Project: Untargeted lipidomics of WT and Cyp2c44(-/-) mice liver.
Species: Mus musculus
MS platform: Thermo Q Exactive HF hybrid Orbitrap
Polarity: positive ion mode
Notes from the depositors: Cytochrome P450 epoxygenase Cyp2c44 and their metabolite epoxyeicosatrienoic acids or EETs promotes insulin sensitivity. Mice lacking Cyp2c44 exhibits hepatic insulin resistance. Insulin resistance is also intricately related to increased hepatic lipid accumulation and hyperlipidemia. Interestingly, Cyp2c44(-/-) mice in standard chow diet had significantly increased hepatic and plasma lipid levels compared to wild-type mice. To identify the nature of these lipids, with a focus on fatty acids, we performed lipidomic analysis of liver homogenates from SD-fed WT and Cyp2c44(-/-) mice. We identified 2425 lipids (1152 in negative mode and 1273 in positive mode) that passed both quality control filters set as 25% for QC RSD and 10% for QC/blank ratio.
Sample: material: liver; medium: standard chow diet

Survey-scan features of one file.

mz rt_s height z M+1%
200.4172 557 7.7e6 2 13
200.4232 557 6.7e6 - -
894.6948 557 6.5e6 1 60
200.6679 557 3.8e6 - -
200.6739 557 3.3e6 - -
736.7582 557 1.0e6 - -
666.6397 558 6.7e6 1 44
758.6075 558 2.4e6 - -
823.6697 558 1.3e6 - -
910.7508 559 7.8e6 1 57
447.3463 559 5.8e6 - -
706.7446 559 5.2e6 1 47
884.7355 559 5.1e6 1 59
974.7505 559 2.3e6 1 62
980.7920 559 1.8e6 1 70
867.7083 559 1.2e6 - -
996.7857 559 1.1e6 - -
674.6079 559 1.1e6 - -
798.6846 560 9.5e6 1 52
694.5988 560 9.4e6 1 49
616.6033 560 7.8e6 1 45
862.7512 560 7.3e6 1 57
586.5192 560 6.6e6 1 38
551.4816 560 6.5e6 1 45
880.7599 560 5.3e6 1 55
934.7512 560 5.1e6 1 71
760.6236 560 5.0e6 1 47
954.7751 560 4.7e6 1 70
878.7455 560 4.6e6 1 84
596.5979 560 4.4e6 1 37
956.7907 560 3.9e6 1 65
960.7653 560 3.7e6 1 72
202.2162 560 3.4e6 - -
782.5717 560 3.3e6 - -
847.7288 560 3.3e6 1 67
1352.3503 560 3.2e6 1 131
720.6155 560 2.7e6 1 42
369.3512 560 2.6e6 1 36
953.7645 560 2.5e6 - -
759.6399 560 2.4e6 - -
876.7294 560 1.8e6 - -
908.7345 560 1.8e6 1 45
631.5656 560 1.8e6 - -
367.3206 560 1.7e6 - -
1176.8557 560 1.7e6 - -
1047.8095 560 1.6e6 1 78
792.5563 560 1.6e6 1 59
768.5554 560 1.6e6 - -
796.6478 560 1.5e6 - -
780.6733 560 1.3e6 - -
648.5945 560 1.3e6 - -
836.7302 560 1.3e6 - -
898.7557 560 1.3e6 1 47
1014.7970 560 1.2e6 1 64
680.4821 560 1.1e6 - -
997.7907 560 1.1e6 1 85
1030.7872 560 1.1e6 1 67
872.7409 560 1.0e6 1 84
984.7640 560 1.0e6 1 71
590.5873 561 9.4e6 1 46
770.6310 561 7.3e6 1 52
698.6097 561 5.5e6 1 45
853.7294 561 4.1e6 1 67
605.5496 561 3.8e6 1 41
339.2890 561 3.7e6 - -
341.3047 561 2.3e6 - -
732.6164 561 1.6e6 - -
579.5334 561 1.2e6 - -
575.5036 561 1.0e6 - -
614.5726 562 9.0e6 1 41
598.5775 562 1.2e6 - -
300.9947 562 9.7e5 - -
203.9274 563 7.9e6 2 14
981.2804 563 6.7e6 1 82
980.2793 563 6.2e6 - -
204.1720 563 5.7e6 - -
204.1781 563 4.1e6 - -
1463.3187 564 6.5e6 - -
821.5384 564 3.2e6 - -
856.7127 565 1.8e6 1 48
734.6319 565 1.6e6 1 49
726.6398 565 1.6e6 - -
1427.3711 565 1.4e6 1 126
842.6681 565 1.4e6 - -
837.6800 565 1.4e6 - -
1466.3271 565 1.2e6 - -
784.6463 566 4.6e6 1 51
773.6526 566 3.2e6 - -
860.7372 566 3.1e6 1 87
654.6402 566 2.5e6 1 54
708.6166 566 2.1e6 1 58
1517.3424 566 1.7e6 1 114
949.7839 566 1.7e6 1 78
586.5904 566 1.0e6 - -
1511.3479 566 9.7e5 - -
746.6302 566 3.4e6 1 52
869.7261 566 2.7e6 1 65
1491.3272 566 1.9e6 1 100
700.6247 566 1.6e6 1 49
1488.9872 566 1.5e6 1 97
